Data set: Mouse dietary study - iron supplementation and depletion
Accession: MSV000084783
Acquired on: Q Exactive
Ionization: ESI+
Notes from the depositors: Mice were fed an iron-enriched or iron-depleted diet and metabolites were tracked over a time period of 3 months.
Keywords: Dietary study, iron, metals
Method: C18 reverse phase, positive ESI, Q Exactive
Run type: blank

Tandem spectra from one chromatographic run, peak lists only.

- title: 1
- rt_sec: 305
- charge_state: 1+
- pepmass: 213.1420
m/z,intensidade
84.960,3
88.076,1
88.953,1
95.016,1
113.017,1
125.987,1
129.048,17
131.027,5
135.117,1
143.997,1
145.043,28
147.022,3
179.100,6
195.095,1
195.131,17
197.111,10
213.142,100

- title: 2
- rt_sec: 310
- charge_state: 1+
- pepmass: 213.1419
m/z,intensidade
84.960,3
88.076,1
88.953,1
93.070,1
95.016,1
102.971,1
107.086,1
113.017,2
121.101,1
125.987,1
129.048,17
131.027,5
135.117,1
143.997,2
145.043,25
147.022,2
167.069,1
179.100,6
195.096,1
195.131,16
197.111,9
213.142,100

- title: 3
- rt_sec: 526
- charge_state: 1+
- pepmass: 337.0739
m/z,intensidade
86.108,1
90.977,3
243.976,1
319.311,2
337.073,100

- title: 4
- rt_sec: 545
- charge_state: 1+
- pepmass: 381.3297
m/z,intensidade
75.967,1
78.941,1
113.017,1
129.048,12
131.027,2
145.043,15
190.794,1
278.935,1
290.251,1
347.288,2
363.319,6
365.298,3
381.330,100

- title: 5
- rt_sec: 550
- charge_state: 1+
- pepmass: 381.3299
m/z,intensidade
78.112,1
84.962,1
113.017,1
129.048,11
131.027,2
145.043,17
147.022,1
159.941,1
267.823,1
338.661,1
340.357,1
347.288,3
363.319,7
365.298,4
381.330,100

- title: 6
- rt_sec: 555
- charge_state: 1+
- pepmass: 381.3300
m/z,intensidade
113.017,1
129.048,12
131.027,2
145.043,15
147.023,1
248.201,1
327.270,1
340.358,1
345.272,1
347.287,3
363.320,6
365.299,3
381.330,100

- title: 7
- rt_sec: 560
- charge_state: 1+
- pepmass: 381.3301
m/z,intensidade
95.016,1
113.017,1
129.048,12
131.027,2
145.043,16
147.022,1
340.356,1
347.290,3
363.319,7
365.299,3
381.330,100

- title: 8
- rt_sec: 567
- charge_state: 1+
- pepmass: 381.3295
m/z,intensidade
95.016,1
113.017,1
129.048,11
131.027,2
145.043,15
147.022,1
340.358,1
345.273,1
347.289,2
363.320,6
365.299,4
381.330,100

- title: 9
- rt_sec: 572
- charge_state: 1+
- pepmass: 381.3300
m/z,intensidade
86.082,1
113.017,1
129.048,13
131.027,2
145.043,17
147.022,1
340.357,1
343.221,1
347.289,2
363.319,7
365.298,3
381.330,100

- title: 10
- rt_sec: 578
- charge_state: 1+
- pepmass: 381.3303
m/z,intensidade
113.017,1
129.048,12
131.027,2
145.043,15
147.022,1
340.357,1
345.273,1
347.288,2
363.320,5
365.299,3
381.330,100

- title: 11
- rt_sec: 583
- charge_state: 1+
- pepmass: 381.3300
m/z,intensidade
77.006,1
113.017,1
129.048,13
131.028,2
145.043,15
147.022,1
340.358,2
345.273,1
347.287,3
363.320,7
365.298,4
381.330,100

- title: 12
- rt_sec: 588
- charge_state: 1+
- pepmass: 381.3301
m/z,intensidade
89.060,1
95.016,1
113.017,1
129.048,12
131.027,2
145.043,15
147.023,1
340.359,1
345.273,1
347.286,3
363.319,7
365.298,3
381.330,100
